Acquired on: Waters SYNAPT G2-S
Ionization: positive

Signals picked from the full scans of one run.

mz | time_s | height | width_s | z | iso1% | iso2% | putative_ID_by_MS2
356.1904 | 744 | 1.1e3 | 191 | - | - | - |
355.0691 | 744 | 9.2e2 | 28 | - | - | - |
690.4738 | 744 | 5.1e2 | 33 | - | - | - |
192.1132 | 744 | 4.9e2 | 139 | - | - | - |
342.8515 | 744 | 4.5e2 | 50 | - | - | - |
187.1257 | 747 | 1.3e3 | 243 | - | - | - |
312.1652 | 747 | 8.3e2 | 60 | - | - | - |
694.0272 | 747 | 6.3e2 | 20 | - | - | - |
689.4676 | 747 | 6.1e2 | 37 | - | - | - |
572.2867 | 747 | 5.3e2 | 57 | - | - | - |
488.2676 | 752 | 7.4e2 | 106 | - | - | - |
206.8753 | 752 | 7.0e2 | 97 | - | - | - |
574.3024 | 752 | 5.8e2 | 45 | - | - | - |
178.1332 | 752 | 5.5e2 | 62 | - | - | - |
112.8957 | 752 | 5.2e2 | 102 | - | - | - |
165.1384 | 752 | 5.0e2 | 80 | - | - | - |
114.0912 | 752 | 5.0e2 | 82 | - | - | - |
414.2663 | 752 | 4.7e2 | 90 | - | - | - |
267.1418 | 752 | 4.2e2 | 102 | - | - | - |
167.1176 | 752 | 4.1e2 | 105 | - | - | - |
125.0822 | 755 | 3.1e3 | 235 | - | - | - |
610.1805 | 755 | 8.6e2 | 73 | - | - | - |
596.3175 | 755 | 6.6e2 | 89 | - | - | - |
618.3275 | 755 | 5.7e2 | 44 | - | - | - |
628.7925 | 755 | 4.7e2 | 105 | - | - | - |
633.4786 | 755 | 4.5e2 | 90 | - | - | - |
199.1802 | 760 | 2.4e3 | 245 | - | - | - |
354.2839 | 760 | 2.2e3 | 149 | - | - | - |
179.0634 | 760 | 2.0e3 | 243 | 1 | 20 | - |
171.0995 | 760 | 1.5e3 | 240 | - | - | - |
174.1274 | 760 | 1.4e3 | 231 | - | - | - |
677.4743 | 760 | 1.0e3 | 37 | - | - | - |
715.4883 | 760 | 9.1e2 | 25 | - | - | - |
289.0678 | 760 | 7.9e2 | 179 | - | - | - |
402.3558 | 760 | 5.7e2 | 122 | - | - | - |
180.1123 | 760 | 5.6e2 | 81 | - | - | - |
552.2907 | 760 | 5.5e2 | 52 | - | - | - |
284.2940 | 760 | 4.2e2 | 40 | - | - | - |
138.1025 | 764 | 1.4e3 | 105 | - | - | - |
301.0741 | 764 | 1.2e3 | 264 | - | - | - |
631.4620 | 764 | 1.1e3 | 45 | - | - | - |
213.1099 | 764 | 1.0e3 | 49 | - | - | - |
337.1041 | 764 | 9.3e2 | 49 | - | - | - |
444.2420 | 764 | 8.4e2 | 101 | - | - | - |
843.6782 | 764 | 8.2e2 | 64 | - | - | - |
371.1257 | 764 | 5.3e2 | 40 | - | - | - |
659.4806 | 764 | 5.2e2 | 40 | - | - | - |
484.2354 | 764 | 4.8e2 | 57 | - | - | - |
640.3428 | 764 | 4.5e2 | 37 | - | - | - |
606.7797 | 764 | 4.5e2 | 102 | - | - | - |
550.6242 | 764 | 4.4e2 | 89 | - | - | - |
398.2398 | 764 | 4.1e2 | 25 | - | - | - |
421.2304 | 764 | 4.1e2 | 37 | - | - | - |
279.0926 | 768 | 4.3e3 | 236 | 1 | 21 | - | C18H15OP [M+H]+
175.1323 | 768 | 1.5e3 | 101 | - | - | - |
137.1072 | 768 | 1.4e3 | 235 | - | - | - |
103.0753 | 768 | 1.1e3 | 231 | - | - | - |
222.8491 | 768 | 7.7e2 | 191 | - | - | - |
147.0914 | 768 | 6.0e2 | 224 | - | - | - |
133.0856 | 768 | 5.9e2 | 78 | - | - | - |
358.3672 | 768 | 4.8e2 | 114 | - | - | - |
494.8050 | 768 | 4.2e2 | 40 | - | - | - |
387.0994 | 768 | 4.1e2 | 28 | - | - | - |
660.3399 | 768 | 4.1e2 | 74 | - | - | - |
125.1072 | 772 | 2.8e3 | 240 | 1 | 14 | - |
400.2157 | 772 | 1.4e3 | 89 | - | - | - |
691.4835 | 772 | 1.1e3 | 24 | - | - | - |
164.1182 | 772 | 8.8e2 | 74 | - | - | - |
677.4665 | 772 | 7.3e2 | 54 | 1 | 66 | - |
149.1071 | 772 | 6.5e2 | 61 | - | - | - |
337.2313 | 772 | 6.0e2 | 24 | - | - | - |
430.3872 | 772 | 5.9e2 | 146 | - | - | - |
144.0805 | 772 | 5.8e2 | 206 | - | - | - |
201.1119 | 772 | 5.5e2 | 134 | - | - | - |
355.1502 | 772 | 5.1e2 | 33 | - | - | - |
815.6428 | 772 | 4.5e2 | 57 | - | - | - |
283.1738 | 775 | 5.5e2 | 28 | - | - | - |
218.1069 | 775 | 5.5e2 | 65 | - | - | - |
661.4938 | 775 | 5.3e2 | 52 | - | - | - |
384.7474 | 775 | 4.1e2 | 85 | - | - | - |
536.1626 | 780 | 1.1e4 | 17 | 1 | 49 | 34 |
171.1490 | 780 | 3.6e3 | 252 | 1 | 14 | - |
557.0904 | 780 | 2.6e3 | 17 | - | - | - |
281.0495 | 780 | 1.7e3 | 17 | - | - | - |
376.2577 | 780 | 1.1e3 | 162 | - | - | - |
747.5475 | 780 | 6.9e2 | 52 | 1 | 54 | - |
633.4881 | 780 | 5.1e2 | 17 | - | - | - |
262.1801 | 780 | 4.4e2 | 122 | - | - | - |
429.1946 | 780 | 4.1e2 | 49 | - | - | - |
123.0916 | 784 | 2.1e3 | 240 | - | - | - |
206.1280 | 784 | 4.5e2 | 117 | - | - | - |
202.1343 | 784 | 4.4e2 | 49 | - | - | - |
709.4916 | 784 | 4.2e2 | 17 | - | - | - |
601.5153 | 789 | 2.2e3 | 20 | 1 | 46 | - |
273.1667 | 789 | 1.4e3 | 243 | - | - | - |
220.1108 | 789 | 8.6e2 | 50 | - | - | - |
575.5017 | 789 | 7.1e2 | 32 | - | - | - |
703.4868 | 789 | 7.1e2 | 29 | - | - | - |
154.0973 | 789 | 5.5e2 | 86 | - | - | - |
684.1974 | 789 | 4.9e2 | 85 | - | - | - |
